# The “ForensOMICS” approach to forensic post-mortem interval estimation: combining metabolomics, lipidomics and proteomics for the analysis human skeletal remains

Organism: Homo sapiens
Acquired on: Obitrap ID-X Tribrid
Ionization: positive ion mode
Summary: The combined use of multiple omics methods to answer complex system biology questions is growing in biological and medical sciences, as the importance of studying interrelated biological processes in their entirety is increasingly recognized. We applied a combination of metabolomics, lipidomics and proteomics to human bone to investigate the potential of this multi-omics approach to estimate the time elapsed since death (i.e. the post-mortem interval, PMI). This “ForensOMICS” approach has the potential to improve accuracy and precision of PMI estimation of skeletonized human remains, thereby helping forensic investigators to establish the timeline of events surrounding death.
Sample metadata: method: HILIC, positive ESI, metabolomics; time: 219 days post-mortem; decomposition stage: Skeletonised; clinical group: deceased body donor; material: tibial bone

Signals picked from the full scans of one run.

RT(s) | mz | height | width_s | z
418 | 258.9285 | 5.7e4 | 4 | -
418 | 140.9588 | 5.3e4 | 5 | -
420 | 112.0501 | 1.4e5 | 5 | -
420 | 221.0913 | 8.6e4 | 5 | -
420 | 607.9575 | 4.5e4 | 17 | -
420 | 153.0653 | 3.7e4 | 8 | -
421 | 132.1126 | 1.1e5 | 4 | -
421 | 230.1127 | 5.8e4 | 5 | -
422 | 155.0809 | 2.0e5 | 6 | -
422 | 197.1390 | 1.7e5 | 6 | -
422 | 171.1234 | 9.1e4 | 6 | -
422 | 592.3882 | 4.1e4 | 9 | -
422 | 377.1451 | 3.8e4 | 3 | -
423 | 146.1170 | 1.5e5 | 6 | -
423 | 583.4083 | 5.5e4 | 34 | -
423 | 522.7734 | 4.1e4 | 6 | -
424 | 828.5137 | 3.7e4 | 13 | -
424 | 621.7684 | 1.2e5 | 2 | -
424 | 563.7351 | 1.0e5 | 2 | -
424 | 864.0352 | 1.0e5 | 3 | -
424 | 534.3857 | 9.6e4 | 3 | -
424 | 820.5107 | 9.3e4 | 3 | -
424 | 144.0762 | 8.6e4 | 5 | -
424 | 735.0199 | 6.9e4 | 3 | -
424 | 732.9597 | 6.8e4 | 5 | -
424 | 437.2342 | 6.6e4 | 8 | -
424 | 607.7611 | 6.2e4 | 6 | -
424 | 717.5208 | 6.1e4 | 3 | -
424 | 471.8113 | 5.9e4 | 27 | -
424 | 430.2632 | 5.8e4 | 7 | -
424 | 833.6360 | 5.7e4 | 2 | -
424 | 679.4303 | 5.7e4 | 8 | -
424 | 685.5629 | 5.4e4 | 6 | -
424 | 629.9706 | 5.3e4 | 10 | -
424 | 848.5140 | 5.1e4 | 8 | -
424 | 907.5607 | 5.1e4 | 2 | -
424 | 510.8251 | 4.9e4 | 20 | -
424 | 892.5410 | 4.9e4 | 9 | -
424 | 578.3679 | 4.7e4 | 5 | -
424 | 392.7479 | 4.3e4 | 3 | -
424 | 804.4873 | 4.2e4 | 9 | -
424 | 378.3573 | 4.2e4 | 17 | -
424 | 209.1277 | 4.2e4 | 6 | -
424 | 330.1648 | 4.2e4 | 5 | -
424 | 539.7168 | 4.1e4 | 5 | -
424 | 186.9555 | 4.1e4 | 25 | -
424 | 131.0810 | 4.1e4 | 5 | -
424 | 130.1619 | 3.9e4 | 14 | -
424 | 965.7147 | 3.9e4 | 16 | -
424 | 227.1746 | 3.7e4 | 22 | -
424 | 945.6484 | 3.6e4 | 9 | -
424 | 828.0879 | 3.6e4 | 9 | -
425 | 172.1074 | 5.5e4 | 7 | -
425 | 713.0083 | 4.2e4 | 13 | -
426 | 115.0861 | 2.7e5 | 5 | -
426 | 280.0957 | 4.4e4 | 45 | -
426 | 135.0660 | 4.0e4 | 4 | -
426 | 589.7583 | 3.8e4 | 9 | -
428 | 127.0860 | 1.1e5 | 9 | -
428 | 138.0544 | 4.0e4 | 6 | -
428 | 385.2189 | 4.7e4 | 5 | -
428 | 147.1122 | 4.5e4 | 19 | -
428 | 210.1341 | 4.3e4 | 3 | -
428 | 408.3675 | 4.0e4 | 9 | -
428 | 349.1474 | 4.0e4 | 5 | -
428 | 718.0219 | 3.8e4 | 10 | -
428 | 490.8187 | 3.6e4 | 9 | -
429 | 145.0965 | 2.8e5 | 4 | -
429 | 134.1170 | 2.2e5 | 4 | -
429 | 327.1651 | 1.2e5 | 6 | -
429 | 195.1120 | 1.0e5 | 5 | -
429 | 228.1334 | 4.2e4 | 6 | -
429 | 372.2231 | 4.1e4 | 6 | -
429 | 226.1653 | 3.9e4 | 5 | -
430 | 173.4599 | 1.8e5 | 9 | -
430 | 156.1125 | 5.7e4 | 15 | -
430 | 328.2655 | 4.4e4 | 70 | -
430 | 289.2362 | 4.1e4 | 13 | -
431 | 655.0779 | 4.6e4 | 6 | -
431 | 129.1017 | 3.6e4 | 9 | -
431 | 593.0865 | 4.2e4 | 34 | -
432 | 454.7859 | 6.8e4 | 16 | -
432 | 739.5343 | 4.9e4 | 5 | -
432 | 183.1120 | 4.4e4 | 5 | -
433 | 173.4626 | 1.2e5 | 4 | -
433 | 732.4583 | 8.0e4 | 2 | -
433 | 563.4287 | 4.7e4 | 5 | -
433 | 113.0704 | 4.3e4 | 5 | -
433 | 345.1405 | 4.2e4 | 4 | -
434 | 512.8206 | 2.3e5 | 37 | -
434 | 587.7372 | 1.7e5 | 10 | -
434 | 427.8134 | 1.6e5 | 3 | -
434 | 410.7871 | 1.6e5 | 5 | -
434 | 428.7973 | 7.5e4 | 18 | -
434 | 468.8148 | 7.4e4 | 34 | -
434 | 429.8089 | 5.2e4 | 5 | -
434 | 585.7416 | 4.7e4 | 23 | -
434 | 487.8096 | 4.2e4 | 28 | -
434 | 451.8133 | 3.7e4 | 16 | -
434 | 571.7128 | 5.9e4 | 34 | -
